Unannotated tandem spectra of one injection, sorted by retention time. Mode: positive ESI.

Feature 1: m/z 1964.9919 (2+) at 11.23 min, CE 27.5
mass	Abund [%]
524.374	2.4
786.447	1.3
786.603	100.0
787.606	35.3
788.607	2.7
800.615	4.7
808.592	1.7
1572.200	21.9
1573.205	16.1
1574.209	4.5

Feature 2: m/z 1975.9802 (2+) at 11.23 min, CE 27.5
mass	Abund [%]
603.536	12.3
625.519	55.6
626.521	17.0
749.512	54.9
750.515	15.5
786.602	37.7
787.606	11.8
808.585	100.0
809.589	30.5
1594.181	7.6

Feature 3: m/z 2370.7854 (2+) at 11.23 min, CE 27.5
mass	Abund [%]
625.518	42.4
626.522	18.8
749.513	50.9
750.515	20.4
786.602	43.7
787.608	15.9
808.585	100.0
809.589	47.7
810.595	11.1
1595.182	12.6

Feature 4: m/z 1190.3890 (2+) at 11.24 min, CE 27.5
mass	Abund [%]
184.074	100.0
603.538	9.2
625.519	33.0
626.524	9.5
749.511	22.4
750.517	6.9
786.608	10.7
787.605	5.7
808.585	27.9
809.589	10.2

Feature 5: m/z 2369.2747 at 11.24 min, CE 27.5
mass	Abund [%]
184.074	100.0
198.089	8.3
603.536	10.0
625.519	36.2
626.517	7.1
749.513	22.7
750.519	5.8
786.601	9.8
808.586	31.0
809.591	8.9

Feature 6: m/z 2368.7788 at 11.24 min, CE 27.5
mass	Abund [%]
184.074	100.0
185.077	5.8
198.089	6.6
603.537	9.0
625.520	41.5
626.520	10.5
749.512	25.1
786.605	13.3
808.583	35.5
809.581	11.0

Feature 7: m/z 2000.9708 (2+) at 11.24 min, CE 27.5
mass	Abund [%]
603.536	12.4
625.518	69.5
626.524	29.7
649.519	21.9
749.513	60.2
750.514	31.5
773.514	14.1
808.585	100.0
809.589	52.1
832.586	16.7

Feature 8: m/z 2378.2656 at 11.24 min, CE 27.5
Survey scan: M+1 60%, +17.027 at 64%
mass	Abund [%]
184.074	100.0
198.090	24.8
502.334	25.7
506.360	25.4
625.518	26.8
749.510	21.3
805.575	14.5
806.080	13.8
808.577	24.2
1198.390	16.1

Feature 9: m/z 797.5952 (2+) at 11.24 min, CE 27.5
mass	Abund [%]
125.000	1.9
184.074	100.0
185.077	15.5
186.078	3.0
342.308	2.4
502.333	3.4
626.589	2.0
628.543	4.0
779.385	2.5
989.354	2.2

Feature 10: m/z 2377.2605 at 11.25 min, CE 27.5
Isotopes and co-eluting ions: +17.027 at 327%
mass	Abund [%]
184.074	100.0
198.090	17.8
603.540	14.9
625.519	34.2
626.526	19.2
749.513	15.8
786.613	10.5
808.587	24.7
809.590	11.6
1039.971	11.5

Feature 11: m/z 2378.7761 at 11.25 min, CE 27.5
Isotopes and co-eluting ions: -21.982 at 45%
mass	Abund [%]
184.074	100.0
198.090	18.7
502.334	28.1
506.364	14.1
603.538	24.3
625.522	32.5
749.512	26.5
808.587	32.6
809.594	12.8
824.556	11.6

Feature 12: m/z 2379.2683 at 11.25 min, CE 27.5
mass	Abund [%]
184.074	100.0
198.090	24.1
502.332	18.6
506.364	11.3
603.537	20.2
625.520	65.5
626.525	12.0
749.509	44.9
808.587	59.4
809.594	14.7

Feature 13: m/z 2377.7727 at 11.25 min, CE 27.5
mass	Abund [%]
184.074	100.0
198.089	14.0
502.334	22.5
603.535	12.3
625.519	28.4
626.524	12.5
749.515	20.0
805.576	12.2
808.587	20.6
1198.378	14.4

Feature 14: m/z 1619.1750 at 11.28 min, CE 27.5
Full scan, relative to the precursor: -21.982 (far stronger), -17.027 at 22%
mass	Abund [%]
146.982	95.0
184.073	29.7
625.517	100.0
626.525	44.9
649.517	79.7
650.521	78.7
749.515	43.9
773.517	31.4
808.585	51.2
832.585	27.3

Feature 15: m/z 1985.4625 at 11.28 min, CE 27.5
mass	Abund [%]
184.074	100.0
198.089	32.4
502.329	56.1
506.362	44.5
507.280	18.2
625.519	23.5
806.079	17.8
824.551	30.1
1198.382	19.8
1601.652	18.5

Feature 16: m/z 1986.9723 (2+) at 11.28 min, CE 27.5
mass	Abund [%]
603.536	16.9
604.540	4.1
625.518	68.6
626.522	18.1
749.512	60.0
750.515	18.0
808.585	100.0
809.588	33.7
1594.179	5.9
1595.179	5.6

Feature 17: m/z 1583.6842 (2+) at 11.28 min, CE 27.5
mass	Abund [%]
502.333	14.5
603.536	21.5
625.518	87.7
626.522	16.9
749.512	66.6
750.512	14.5
786.603	49.1
787.606	11.4
808.585	100.0
809.587	28.9

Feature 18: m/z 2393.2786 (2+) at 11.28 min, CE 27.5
mass	Abund [%]
603.534	13.7
625.518	57.6
626.521	16.9
649.519	14.9
749.512	49.4
750.515	21.6
773.510	9.6
808.585	100.0
809.588	32.8
832.585	14.4

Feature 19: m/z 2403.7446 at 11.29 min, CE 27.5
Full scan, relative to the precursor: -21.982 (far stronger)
mass	Abund [%]
184.073	40.5
603.540	31.1
625.516	100.0
626.524	36.5
749.513	71.1
750.516	21.9
808.588	84.6
809.588	23.5
1135.420	14.7
1568.088	17.0

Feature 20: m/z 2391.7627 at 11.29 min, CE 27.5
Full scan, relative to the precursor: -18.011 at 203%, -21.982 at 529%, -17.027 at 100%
mass	Abund [%]
184.074	76.8
198.090	25.2
603.539	37.3
625.516	100.0
626.525	46.7
649.525	23.9
749.509	81.0
750.517	39.6
808.587	88.6
809.594	29.6

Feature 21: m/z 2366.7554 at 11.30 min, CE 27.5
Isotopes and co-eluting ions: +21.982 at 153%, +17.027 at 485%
mass	Abund [%]
184.074	100.0
625.518	37.9
626.524	17.6
627.525	7.7
749.511	12.0
805.303	8.0
808.581	33.2
809.593	13.6
1237.434	10.1
2106.078	9.6

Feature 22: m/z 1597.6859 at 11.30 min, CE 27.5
mass	Abund [%]
125.000	3.3
146.982	6.8
184.074	100.0
185.077	5.8
625.518	5.5
626.522	6.8
627.525	3.8
750.512	3.2
809.589	3.0
810.595	3.3

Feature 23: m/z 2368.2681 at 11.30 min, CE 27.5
mass	Abund [%]
184.074	100.0
198.089	9.1
603.539	14.3
625.518	77.3
626.525	29.0
749.512	47.7
750.518	13.0
808.586	47.7
809.590	22.4
2192.454	8.5

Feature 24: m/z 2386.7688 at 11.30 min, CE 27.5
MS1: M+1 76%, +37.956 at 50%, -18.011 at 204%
mass	Abund [%]
184.074	100.0
198.090	18.8
603.533	13.4
625.517	90.9
626.523	63.0
627.528	20.4
749.511	43.2
750.517	39.7
808.590	53.5
809.592	33.2

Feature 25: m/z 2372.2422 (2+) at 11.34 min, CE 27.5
mass	Abund [%]
603.535	12.0
625.518	54.2
626.523	22.2
749.512	52.9
750.509	17.9
786.599	14.7
787.605	9.9
808.585	100.0
809.587	37.7
810.597	7.4

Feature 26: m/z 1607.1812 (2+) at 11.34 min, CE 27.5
mass	Abund [%]
603.536	19.5
625.519	97.2
626.525	34.5
649.519	34.4
749.511	69.0
750.517	28.2
773.516	18.4
808.584	100.0
809.590	44.6
832.587	26.3

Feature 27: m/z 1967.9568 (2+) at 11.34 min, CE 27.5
mass	Abund [%]
603.539	15.5
625.519	69.9
626.518	25.8
749.511	64.4
750.518	24.2
786.604	61.6
787.608	31.6
808.585	100.0
809.590	43.8
1572.185	9.2

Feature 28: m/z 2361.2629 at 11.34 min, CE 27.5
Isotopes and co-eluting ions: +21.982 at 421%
mass	Abund [%]
184.074	100.0
198.089	5.4
507.433	5.1
603.540	6.2
625.520	19.5
626.525	7.4
749.515	12.6
786.601	7.1
808.586	21.4
809.596	8.4

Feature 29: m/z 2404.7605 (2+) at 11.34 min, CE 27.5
mass	Abund [%]
603.544	16.4
625.520	73.3
626.525	18.8
691.045	8.3
749.512	53.3
750.517	21.7
808.586	100.0
809.588	40.1
810.589	12.2
4082.078	10.7

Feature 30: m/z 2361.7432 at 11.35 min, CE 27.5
mass	Abund [%]
184.074	100.0
185.077	8.6
625.519	28.5
626.523	9.5
749.510	20.0
750.516	9.6
786.607	10.1
808.588	27.1
809.590	11.9
1122.953	5.2

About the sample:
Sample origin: Mus musculus
MS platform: Thermo Q Exactive Orbitrap
Study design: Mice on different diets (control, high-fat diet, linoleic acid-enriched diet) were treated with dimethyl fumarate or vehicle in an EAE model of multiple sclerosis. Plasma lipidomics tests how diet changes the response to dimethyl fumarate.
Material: blood plasma
Medium: high-fat diet
Treatment: dimethyl fumarate
Sample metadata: diet: HFD; chromatography: Reversed phase; Thermo Acclaim C30 (150 x 2.1mm,3um)
Study: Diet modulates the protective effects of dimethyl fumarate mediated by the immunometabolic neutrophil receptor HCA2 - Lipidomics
